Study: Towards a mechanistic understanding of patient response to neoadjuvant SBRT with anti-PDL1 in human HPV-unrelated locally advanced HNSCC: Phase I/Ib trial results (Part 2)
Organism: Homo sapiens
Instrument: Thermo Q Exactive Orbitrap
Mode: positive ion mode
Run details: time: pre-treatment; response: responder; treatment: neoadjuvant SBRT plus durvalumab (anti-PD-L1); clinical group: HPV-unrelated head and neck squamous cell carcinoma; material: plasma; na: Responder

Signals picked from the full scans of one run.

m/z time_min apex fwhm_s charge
744.588 3.61 2.6e3 10 -
792.550 3.61 2.5e3 7 -
753.557 3.61 2.4e3 6 -
770.509 3.61 2.2e3 3 -
862.510 3.61 2.1e3 2 -
745.555 3.61 1.9e3 5 -
539.163 3.62 3.1e3 7 -
617.474 3.62 2.0e3 7 -
99.055 3.63 1.8e4 2 -
71.060 3.63 1.0e4 2 -
536.165 3.65 3.4e4 6 1
110.020 3.65 1.6e4 10 -
148.935 3.65 4.2e3 2 -
79.021 3.65 2.0e3 4 -
84.057 3.66 9.8e3 6 -
240.121 3.66 5.9e3 19 -
90.507 3.66 4.2e3 6 -
130.086 3.66 3.0e3 6 -
224.988 3.66 1.9e3 6 -
795.068 3.67 3.1e3 14 -
182.018 3.67 1.9e3 7 -
782.060 3.67 1.9e3 7 -
123.055 3.68 2.5e3 5 -
140.082 3.68 4.5e4 5 -
71.060 3.68 1.1e4 2 -
85.076 3.68 6.1e3 3 -
254.248 3.68 2.4e3 5 -
137.025 3.68 1.9e3 4 -
163.098 3.70 1.7e4 4 -
161.082 3.70 6.7e3 4 -
120.055 3.70 5.3e3 5 -
130.095 3.70 4.9e3 10 -
816.588 3.70 1.9e3 3 -
604.311 3.71 6.1e3 7 -
122.978 3.71 3.2e3 4 -
795.572 3.71 3.0e3 15 2
585.270 3.72 1.5e5 3 1
629.234 3.72 4.7e4 3 1
99.055 3.72 2.8e4 2 -
607.252 3.72 1.8e4 3 1
299.138 3.72 1.7e4 3 -
584.262 3.72 1.6e4 3 -
98.071 3.72 1.6e4 3 -
687.193 3.72 8.7e3 3 -
71.060 3.72 7.0e3 2 -
137.082 3.72 4.5e3 3 -
204.831 3.72 1.8e3 4 -
179.933 3.73 1.5e4 7 -
110.071 3.73 1.2e4 3 -
163.001 3.73 1.1e4 7 -
79.990 3.73 1.0e4 5 -
122.924 3.73 6.8e3 3 -
173.078 3.73 5.7e3 8 -
658.740 3.73 5.3e3 6 -
790.535 3.73 5.2e3 7 -
141.102 3.73 5.2e3 7 -
354.285 3.73 4.9e3 7 -
359.240 3.73 4.9e3 7 -
614.340 3.73 4.7e3 3 -
115.087 3.73 4.0e3 6 -
225.881 3.73 3.8e3 3 -
87.092 3.73 3.7e3 6 -
204.934 3.73 3.7e3 4 -
164.998 3.73 3.6e3 5 -
908.509 3.73 3.3e3 3 -
183.927 3.73 2.4e3 5 -
115.123 3.73 2.3e3 3 -
201.939 3.73 2.3e3 4 -
73.076 3.73 2.2e3 3 -
289.886 3.73 1.9e3 5 -
90.977 3.74 3.6e5 3 1
103.955 3.74 3.5e5 3 1
74.096 3.74 3.4e5 5 1
89.068 3.74 2.0e5 8 1
82.945 3.74 1.5e5 5 -
158.964 3.74 1.5e5 3 -
226.951 3.74 1.4e5 3 -
88.112 3.74 1.4e5 3 1
121.974 3.74 1.3e5 5 -
216.922 3.74 1.2e5 3 -
153.139 3.74 1.1e5 3 1
247.166 3.74 7.9e4 3 1
145.979 3.74 6.7e4 3 -
107.967 3.74 5.8e4 3 -
150.128 3.74 5.4e4 3 1
96.922 3.74 4.8e4 3 -
123.971 3.74 4.6e4 5 -
138.906 3.74 4.2e4 5 -
148.935 3.74 4.1e4 3 -
218.919 3.74 4.0e4 3 -
86.096 3.74 3.9e4 4 1
162.907 3.74 3.9e4 3 -
206.894 3.74 3.5e4 3 -
122.096 3.74 3.4e4 3 -
121.966 3.74 2.7e4 3 -
140.904 3.74 2.5e4 5 -
236.998 3.74 2.4e4 7 -
208.891 3.74 2.3e4 2 -
196.865 3.74 2.2e4 4 -
88.076 3.74 2.1e4 8 -
198.862 3.74 2.0e4 5 -
184.889 3.74 2.0e4 2 -
136.112 3.74 1.8e4 3 -
118.122 3.74 1.8e4 2 -
231.928 3.74 1.8e4 4 -
165.925 3.74 1.8e4 3 -
150.932 3.74 1.7e4 3 -
306.819 3.74 1.7e4 3 -
185.115 3.74 1.6e4 8 -
130.159 3.74 1.6e4 3 -
242.925 3.74 1.6e4 3 -
232.896 3.74 1.6e4 3 -
190.902 3.74 1.5e4 4 -
98.919 3.74 1.4e4 4 -
199.990 3.74 1.4e4 3 -
281.164 3.74 1.4e4 52 -
194.117 3.74 1.3e4 4 -
316.847 3.74 1.3e4 2 -
294.939 3.74 1.3e4 3 -
262.180 3.74 1.2e4 2 -
274.881 3.74 1.2e4 2 -
352.897 3.74 1.2e4 2 -
181.930 3.74 1.1e4 6 -
220.865 3.74 1.1e4 3 -
165.113 3.74 1.0e4 4 -
242.847 3.74 9.6e3 2 -
362.926 3.74 9.3e3 2 -
123.964 3.74 9.2e3 3 -
254.823 3.74 9.2e3 4 -
116.082 3.74 9.2e3 2 -
176.143 3.74 9.0e3 3 -
308.816 3.74 9.0e3 4 -
838.509 3.74 8.8e3 6 1
111.092 3.74 8.6e3 6 -
276.878 3.74 8.5e3 3 -
258.980 3.74 8.4e3 5 -
256.820 3.74 8.3e3 4 -
106.039 3.74 8.2e3 5 -
866.540 3.74 8.1e3 7 1
123.941 3.74 8.0e3 3 -
342.868 3.74 7.9e3 2 -
137.096 3.74 7.7e3 2 -
248.056 3.74 7.4e3 5 -
222.868 3.74 7.3e3 3 -
754.534 3.74 7.2e3 5 1
171.185 3.74 7.1e3 3 -
112.896 3.74 7.0e3 3 -
160.996 3.74 7.0e3 3 -
135.003 3.74 6.9e3 4 -
248.860 3.74 6.9e3 3 -
200.859 3.74 6.7e3 4 -
116.107 3.74 6.7e3 5 -
233.912 3.74 6.6e3 3 -
116.143 3.74 6.6e3 4 -
139.915 3.74 6.4e3 2 -
223.884 3.74 6.4e3 4 -
848.536 3.74 6.2e3 3 -
258.889 3.74 6.2e3 3 -
65.019 3.74 6.1e3 5 -
152.082 3.74 6.1e3 5 -
796.524 3.74 6.1e3 5 1
90.091 3.74 6.1e3 3 -
148.112 3.74 5.8e3 2 -
106.000 3.74 5.8e3 7 -
127.086 3.74 5.7e3 3 -
278.824 3.74 5.6e3 4 -
264.852 3.74 5.6e3 3 -
174.128 3.74 5.5e3 4 -
123.092 3.74 5.4e3 5 -
210.978 3.74 5.3e3 2 -
850.554 3.74 5.3e3 4 -
167.923 3.74 5.3e3 3 -
234.893 3.74 5.1e3 3 -
250.177 3.74 5.0e3 7 -
876.569 3.74 5.0e3 4 -
258.817 3.74 4.8e3 4 -
314.779 3.74 4.7e3 4 -
829.554 3.74 4.5e3 4 -
344.866 3.74 4.5e3 2 -
791.538 3.74 4.4e3 11 -
142.901 3.74 4.3e3 5 -
783.514 3.74 4.3e3 7 -
864.522 3.74 3.8e3 6 -
833.649 3.74 3.8e3 7 -
154.880 3.74 3.7e3 4 -
210.888 3.74 3.6e3 3 -
112.112 3.74 3.5e3 4 -
99.092 3.74 3.5e3 2 -
214.836 3.74 3.4e3 3 -
78.031 3.74 3.4e3 5 -
316.938 3.74 3.4e3 3 -
192.138 3.74 3.3e3 4 -
781.618 3.74 3.3e3 5 -
164.143 3.74 3.3e3 7 -
772.523 3.74 3.1e3 4 -
312.782 3.74 3.1e3 3 -
283.839 3.74 3.0e3 3 -
310.912 3.74 3.0e3 2 -
155.154 3.74 3.0e3 3 -
281.842 3.74 2.9e3 3 -
280.821 3.74 2.8e3 3 -
222.862 3.74 2.7e3 3 -
504.306 3.74 2.7e3 6 -
735.572 3.74 2.5e3 7 -
130.097 3.74 2.5e3 6 -
743.576 3.74 2.3e3 17 -
133.063 3.74 2.2e3 4 -
453.333 3.74 2.0e3 3 -
906.494 3.74 1.9e3 4 -
69.045 3.74 1.2e5 3 1
132.003 3.74 1.2e5 4 1
203.933 3.74 3.7e4 4 -
148.993 3.74 2.9e4 5 -
243.941 3.74 1.1e4 3 -
174.938 3.74 9.2e3 3 -
108.081 3.74 7.6e3 2 -
184.169 3.74 7.3e3 2 -
128.143 3.74 7.0e3 2 -
230.894 3.74 6.4e3 3 -
171.943 3.74 5.0e3 2 -
137.948 3.74 5.0e3 4 -
178.881 3.74 4.8e3 3 -
182.154 3.74 4.6e3 2 -
163.907 3.74 4.6e3 3 -
142.123 3.74 4.4e3 3 -
790.570 3.74 4.1e3 4 -
252.195 3.74 3.5e3 4 -
132.987 3.74 3.1e3 4 -
304.299 3.75 6.7e4 2 1
780.551 3.75 6.6e4 8 1
230.247 3.75 6.5e4 2 1
725.556 3.75 3.3e4 7 1
258.279 3.75 2.4e4 2 -
194.154 3.75 1.9e4 3 -
173.201 3.75 1.9e4 3 -
832.582 3.75 1.7e4 8 1
804.551 3.75 1.7e4 8 1
94.065 3.75 1.4e4 2 -
830.566 3.75 9.0e3 8 -
835.602 3.75 5.6e3 8 -
778.535 3.75 5.0e3 6 -
240.232 3.75 4.9e3 4 -
807.633 3.75 4.7e3 7 -
840.520 3.75 4.4e3 11 1
824.554 3.75 4.1e3 6 -
261.892 3.75 3.9e3 3 -
766.536 3.75 2.8e3 7 -
562.326 3.75 2.6e3 6 -
145.170 3.76 1.3e5 2 -
100.112 3.76 7.1e4 2 -
140.068 3.76 3.9e4 2 -
117.138 3.76 3.3e4 2 -
332.331 3.76 2.5e4 2 -
284.331 3.76 1.4e4 8 -
125.082 3.76 1.0e4 3 -
828.550 3.76 8.7e3 3 -
72.081 3.76 5.5e3 4 -
169.046 3.78 4.3e4 2 -
95.044 3.79 4.2e5 3 -
204.020 3.79 4.1e5 2 -
94.545 3.79 3.5e5 3 -
94.547 3.79 2.8e5 3 -
114.558 3.79 1.7e5 3 -
104.030 3.79 1.5e5 3 -
225.972 3.80 4.1e5 4 -
287.632 3.80 4.0e5 3 -
331.675 3.80 4.0e5 3 2
137.998 3.80 3.9e5 2 -
142.991 3.80 3.9e5 13 -
401.762 3.80 3.7e5 3 -
208.039 3.80 3.7e5 4 -
343.285 3.80 3.5e5 3 -
182.962 3.80 3.4e5 5 -
297.146 3.80 3.4e5 2 -
221.993 3.80 3.3e5 4 -
288.633 3.80 3.3e5 1 -
180.044 3.80 3.0e5 4 -
336.909 3.80 2.9e5 2 -
151.950 3.80 2.7e5 10 -
116.516 3.80 2.7e5 3 -
343.924 3.80 2.7e5 2 -
104.955 3.80 2.7e5 3 -
134.530 3.80 2.6e5 4 -
340.905 3.80 2.5e5 1 -
326.880 3.80 2.5e5 4 -
806.569 3.80 2.5e5 4 -
731.605 3.80 2.5e5 3 -
105.963 3.80 2.5e5 4 -
73.532 3.80 2.4e5 3 -
341.923 3.80 2.4e5 4 -
297.645 3.80 2.3e5 6 -
808.583 3.80 2.3e5 3 -
332.673 3.80 2.3e5 3 -
95.003 3.80 2.3e5 4 -
317.659 3.80 2.2e5 4 -
407.755 3.80 2.2e5 5 -
328.878 3.80 2.2e5 3 -
330.876 3.80 2.1e5 4 -
184.073 3.80 2.1e5 4 -
146.989 3.80 2.1e5 4 -
314.158 3.80 2.0e5 2 -
122.964 3.80 2.0e5 4 -
186.000 3.80 1.9e5 3 -
408.746 3.80 1.9e5 1 -
546.354 3.80 1.9e5 3 -
187.997 3.80 1.8e5 2 -
701.558 3.80 1.8e5 3 -
223.014 3.80 1.8e5 4 -
422.264 3.80 1.7e5 2 -
72.990 3.80 1.7e5 1 -
812.614 3.80 1.7e5 2 -
289.631 3.80 1.7e5 3 -
419.755 3.80 1.7e5 2 -
421.764 3.80 1.7e5 2 -
130.958 3.80 1.6e5 2 -
338.907 3.80 1.6e5 4 -
339.907 3.80 1.5e5 2 -
403.761 3.80 1.5e5 2 -
482.323 3.80 1.4e5 2 -
785.651 3.80 1.4e5 1 -
315.929 3.80 1.3e5 5 -
108.961 3.80 1.3e5 1 -
729.589 3.80 1.3e5 1 -
106.952 3.80 1.2e5 1 -
329.878 3.80 1.1e5 3 -
148.986 3.80 1.1e5 1 -
117.015 3.80 1.1e5 2 -
232.005 3.80 1.0e5 1 -
137.964 3.80 9.9e4 2 -
104.008 3.80 2.4e5 2 -
413.779 3.80 1.3e5 3 -
103.011 3.81 2.3e5 4 -
86.559 3.81 1.7e5 4 -
114.516 3.81 1.5e5 5 -
69.993 3.81 3.6e5 8 -
115.516 3.81 3.3e5 3 -
420.763 3.81 2.7e5 3 2
167.986 3.81 2.4e5 7 -
184.018 3.81 2.1e5 9 -
81.996 3.81 2.0e5 2 -
288.640 3.81 1.7e5 3 -
123.955 3.81 1.6e5 5 -
161.995 3.81 1.5e5 4 -
130.035 3.81 1.5e5 3 -
129.524 3.81 1.5e5 9 -
331.006 3.81 1.5e5 6 -
150.988 3.81 1.5e5 4 -
184.010 3.81 1.4e5 9 -
176.991 3.81 1.2e5 6 -
523.358 3.81 1.1e5 2 -
85.067 3.81 1.1e5 11 -
380.255 3.81 1.1e5 6 -
378.242 3.81 1.0e5 2 -
151.996 3.81 1.0e5 6 -
239.117 3.81 8.8e4 3 -
211.010 3.82 3.8e5 5 -
243.002 3.82 2.6e5 6 -
400.265 3.82 2.2e5 4 -
152.047 3.82 1.7e5 5 -
173.030 3.82 1.6e5 15 -
142.967 3.82 1.2e5 2 -
214.982 3.82 1.1e5 4 -
244.997 3.82 9.2e4 4 -
108.524 3.82 9.0e4 3 -
206.008 3.82 8.8e4 4 -
192.022 3.82 3.9e5 16 -
783.573 3.82 2.2e5 3 -
203.971 3.82 2.2e5 9 -
94.005 3.82 1.7e5 4 -
204.011 3.82 1.6e5 5 -
244.000 3.82 1.5e5 8 -
179.991 3.82 1.3e5 15 -
344.922 3.82 1.2e5 5 -
108.523 3.82 1.2e5 5 -
141.951 3.82 9.5e4 4 -
70.492 3.83 3.9e5 4 -
118.527 3.83 3.6e5 5 -
100.956 3.83 3.4e5 6 -
92.503 3.83 2.6e5 10 -
131.023 3.83 2.4e5 4 -
121.958 3.83 2.3e5 7 -
153.948 3.83 2.0e5 4 -
325.881 3.83 2.0e5 4 -
131.021 3.83 1.9e5 6 -
95.060 3.83 1.9e5 11 -
151.005 3.83 1.8e5 3 -
376.878 3.83 1.6e5 4 -
70.991 3.83 1.6e5 7 -
289.132 3.83 1.6e5 5 -
133.930 3.83 1.6e5 10 -
408.247 3.83 1.6e5 4 -
132.056 3.83 1.5e5 10 -
92.006 3.83 1.3e5 2 -
230.005 3.83 1.2e5 16 -
99.531 3.83 1.2e5 2 -
127.972 3.83 9.2e4 2 -
202.509 3.83 9.0e4 2 -
118.028 3.83 3.2e5 6 -
121.023 3.83 1.6e5 2 -
418.747 3.84 1.6e5 6 -
